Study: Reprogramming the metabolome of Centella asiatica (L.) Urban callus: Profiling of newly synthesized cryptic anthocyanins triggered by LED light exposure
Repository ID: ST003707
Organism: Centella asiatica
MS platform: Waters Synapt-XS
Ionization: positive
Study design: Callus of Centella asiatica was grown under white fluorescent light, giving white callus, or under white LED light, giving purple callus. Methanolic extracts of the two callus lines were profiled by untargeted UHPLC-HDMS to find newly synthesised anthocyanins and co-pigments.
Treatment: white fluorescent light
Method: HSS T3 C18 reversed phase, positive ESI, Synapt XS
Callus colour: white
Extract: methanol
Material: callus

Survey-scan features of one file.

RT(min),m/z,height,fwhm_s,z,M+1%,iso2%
4.99,158.015,4.9e2,41,-,-,-
4.99,280.117,2.8e2,9,-,-,-
4.99,187.142,2.5e2,5,-,-,-
5.01,399.131,4.6e2,2,-,-,-
5.01,441.130,2.4e2,2,-,-,-
5.01,415.103,2.8e2,3,-,-,-
5.03,224.145,3.8e2,19,-,-,-
5.03,359.128,3.0e2,5,-,-,-
5.03,359.123,3.5e2,2,-,-,-
5.04,395.170,3.0e2,3,-,-,-
5.05,660.225,2.3e2,9,-,-,-
5.06,171.162,3.0e2,13,-,-,-
5.07,415.098,3.3e2,2,-,-,-
5.08,341.113,3.4e2,9,-,-,-
5.09,341.118,3.4e2,2,-,-,-
5.09,415.093,3.2e2,5,-,-,-
5.10,395.172,3.4e2,2,-,-,-
5.10,191.007,2.8e2,9,-,-,-
5.11,359.123,3.6e2,6,-,-,-
5.11,263.158,2.9e2,7,-,-,-
5.13,158.973,4.5e2,6,-,-,-
5.14,326.117,2.4e2,2,-,-,-
5.14,231.188,4.2e2,7,-,-,-
5.14,183.000,2.3e2,5,-,-,-
5.15,224.148,2.8e2,1,-,-,-
5.15,341.113,3.5e2,3,-,-,-
5.17,359.129,2.8e2,2,-,-,-
5.17,171.125,2.7e2,4,-,-,-
5.17,354.311,2.3e2,8,-,-,-
5.18,326.122,2.3e2,3,-,-,-
5.18,171.162,2.6e2,3,-,-,-
5.18,280.116,2.7e2,4,-,-,-
5.20,224.144,3.4e2,4,-,-,-
5.21,174.141,2.3e2,4,-,-,-
5.21,341.112,3.1e2,7,-,-,-
5.21,415.097,3.0e2,5,-,-,-
5.21,395.163,3.1e2,2,-,-,-
5.22,341.108,2.3e2,3,-,-,-
5.23,436.178,8.3e2,7,-,-,-
5.23,395.168,3.6e2,6,-,-,-
5.23,224.146,3.3e2,5,-,-,-
5.23,187.143,2.3e2,3,-,-,-
5.24,359.126,4.2e2,5,1,28,-
5.24,399.120,5.8e2,9,-,-,-
5.24,359.119,5.3e2,4,-,-,-
5.24,347.147,2.8e2,3,-,-,-
5.25,419.149,3.4e2,3,-,-,-
5.25,162.067,2.4e2,6,-,-,-
5.25,341.117,3.0e2,2,-,-,-
5.25,347.153,2.3e2,3,-,-,-
5.27,399.126,4.7e2,3,-,-,-
5.28,361.138,2.5e2,3,-,-,-
5.28,221.099,2.5e2,6,-,-,-
5.29,194.132,2.6e2,3,-,-,-
5.30,326.168,5.6e2,15,-,-,-
5.31,331.121,2.4e2,10,-,-,-
5.31,437.184,2.3e2,3,-,-,-
5.34,442.142,2.4e2,2,-,-,-
5.34,194.133,2.9e2,1,-,-,-
5.37,419.148,2.9e2,7,1,24,-
5.37,437.179,2.6e2,3,1,36,-
5.39,280.117,2.8e2,12,-,-,-
5.41,414.140,2.8e2,4,-,-,-
5.42,224.145,4.4e2,9,-,-,-
5.43,441.143,2.7e2,3,-,-,-
5.43,426.223,2.6e2,2,-,-,-
5.44,326.118,3.7e2,16,-,-,-
5.44,224.152,2.5e2,2,-,-,-
5.44,194.130,2.4e2,5,-,-,-
5.45,166.063,2.3e2,8,-,-,-
5.45,414.135,3.1e2,3,1,37,-
5.45,396.182,3.1e2,7,-,-,-
5.48,224.143,2.6e2,2,-,-,-
5.49,414.129,3.5e2,2,-,-,-
5.50,414.138,4.1e2,5,-,-,-
5.52,394.161,3.3e2,5,-,-,-
5.52,177.069,2.8e2,6,-,-,-
5.53,276.155,3.8e2,8,-,-,-
5.55,326.120,3.0e2,10,-,-,-
5.55,194.132,2.5e2,4,-,-,-
5.55,276.150,3.1e2,3,-,-,-
5.56,191.008,2.9e2,18,-,-,-
5.56,365.110,2.4e2,7,-,-,-
5.56,503.236,2.4e2,5,-,-,-
5.57,396.170,2.5e2,3,-,-,-
5.57,354.311,2.5e2,3,-,-,-
5.58,502.236,8.1e2,10,-,-,-
5.61,396.180,2.8e2,7,-,-,-
5.61,280.118,3.0e2,8,-,-,-
5.62,401.130,2.6e2,4,-,-,-
5.62,166.062,2.4e2,6,-,-,-
5.62,399.119,5.8e2,7,-,-,-
5.63,414.133,3.5e2,3,1,37,-
5.63,414.142,3.3e2,4,-,-,-
5.63,396.183,3.2e2,3,-,-,-
5.63,194.132,2.4e2,7,-,-,-
5.66,326.122,2.9e2,2,-,-,-
5.66,167.131,2.3e2,2,-,-,-
5.67,211.123,2.3e2,5,-,-,-
5.68,399.124,5.3e2,11,-,-,-
5.72,396.179,3.1e2,9,-,-,-
5.72,224.146,3.7e2,26,-,-,-
5.73,394.165,7.3e2,17,1,21,-
5.73,191.011,2.9e2,5,-,-,-
5.75,277.141,2.9e2,4,-,-,-
5.75,191.004,2.3e2,1,-,-,-
5.76,144.092,2.5e2,4,-,-,-
5.76,259.128,7.3e2,7,1,21,-
5.78,167.131,4.2e2,6,-,-,-
5.80,213.140,6.2e2,7,-,-,-
5.81,280.118,2.4e2,21,-,-,-
5.81,191.010,2.4e2,3,-,-,-
5.82,427.227,2.9e2,3,-,-,-
5.84,326.112,2.4e2,2,-,-,-
5.85,354.312,2.4e2,8,-,-,-
5.86,296.153,3.1e2,7,-,-,-
5.87,191.008,2.7e2,35,-,-,-
5.87,427.235,2.4e2,1,-,-,-
5.88,296.155,2.5e2,4,-,-,-
5.91,283.185,3.9e2,5,-,-,-
5.91,217.172,3.0e2,5,-,-,-
5.92,441.139,3.1e2,6,-,-,-
5.94,180.116,5.3e2,5,-,-,-
5.96,441.132,3.4e2,8,-,-,-
5.97,194.134,2.4e2,6,-,-,-
6.00,199.103,3.3e2,5,-,-,-
6.00,187.141,2.3e2,12,-,-,-
6.04,224.147,3.7e2,14,-,-,-
6.04,280.118,2.7e2,3,-,-,-
6.04,560.264,2.3e2,4,-,-,-
6.05,199.098,2.6e2,2,-,-,-
6.08,287.114,6.0e2,9,-,-,-
6.08,341.117,4.0e2,5,1,23,-
6.08,449.183,2.5e2,2,-,-,-
6.10,449.175,3.0e2,3,-,-,-
6.11,314.093,2.3e2,5,-,-,-
6.12,401.138,5.0e2,17,-,-,-
6.12,327.172,2.4e2,2,-,-,-
6.13,280.114,2.7e2,5,-,-,-
6.13,339.197,2.9e2,2,-,-,-
6.15,160.055,6.5e2,5,-,-,-
6.15,660.225,3.4e2,5,-,-,-
6.16,249.076,2.7e2,2,-,-,-
6.16,363.100,4.8e2,15,-,-,-
6.16,339.192,2.7e2,2,-,-,-
6.17,249.080,3.3e2,5,-,-,-
6.18,660.239,2.6e2,2,-,-,-
6.18,382.226,4.1e2,9,1,26,-
6.18,272.133,2.3e2,2,-,-,-
6.19,291.128,2.6e2,2,-,-,-
6.20,341.118,3.4e2,2,-,-,-
6.20,249.076,3.0e2,2,-,-,-
6.21,224.147,2.8e2,2,-,-,-
6.21,363.091,3.2e2,2,-,-,-
6.22,339.190,2.9e2,3,-,-,-
6.23,327.171,3.0e2,8,-,-,-
6.23,181.064,2.8e2,5,-,-,-
6.23,626.208,2.3e2,3,-,-,-
6.25,231.068,5.1e2,13,-,-,-
6.25,224.145,3.1e2,4,-,-,-
6.25,236.108,2.3e2,3,-,-,-
6.26,660.217,7.5e2,5,-,-,-
6.28,325.114,3.8e2,3,-,-,-
6.29,327.167,3.9e2,3,-,-,-
6.30,327.177,2.5e2,2,-,-,-
6.31,399.125,2.3e2,3,-,-,-
6.31,325.120,3.8e2,3,-,-,-
6.32,280.116,2.4e2,10,-,-,-
6.32,224.144,3.6e2,5,-,-,-
6.34,331.124,2.3e2,2,-,-,-
6.35,354.309,2.3e2,4,-,-,-
6.38,195.080,3.4e2,4,-,-,-
6.38,224.146,4.6e2,1,-,-,-
6.38,280.119,2.6e2,7,-,-,-
6.40,217.173,2.8e2,2,-,-,-
6.40,363.099,2.5e2,5,-,-,-
6.41,177.068,4.6e2,9,-,-,-
6.41,171.162,3.0e2,24,-,-,-
6.41,398.139,4.2e2,6,-,-,-
6.43,217.171,3.7e2,3,-,-,-
6.44,227.156,5.3e2,3,-,-,-
6.44,280.116,2.5e2,1,-,-,-
6.44,183.000,2.3e2,4,-,-,-
6.45,304.114,2.8e2,7,-,-,-
6.47,209.144,4.0e2,6,-,-,-
6.48,465.175,6.8e2,5,1,30,-
6.48,227.156,5.9e2,4,-,-,-
6.49,262.144,4.0e2,1,-,-,-
6.49,171.160,2.6e2,3,-,-,-
6.50,285.097,2.6e2,4,-,-,-
6.50,463.170,3.2e2,3,-,-,-
6.50,379.151,2.8e2,5,-,-,-
6.51,402.143,4.3e2,3,-,-,-
6.51,417.111,4.0e2,9,-,-,-
6.52,330.193,3.2e2,4,-,-,-
6.53,224.145,3.9e2,20,-,-,-
6.53,379.144,2.9e2,2,-,-,-
6.53,397.193,3.8e2,3,-,-,-
6.54,402.138,5.2e2,11,-,-,-
6.54,463.164,2.7e2,5,-,-,-
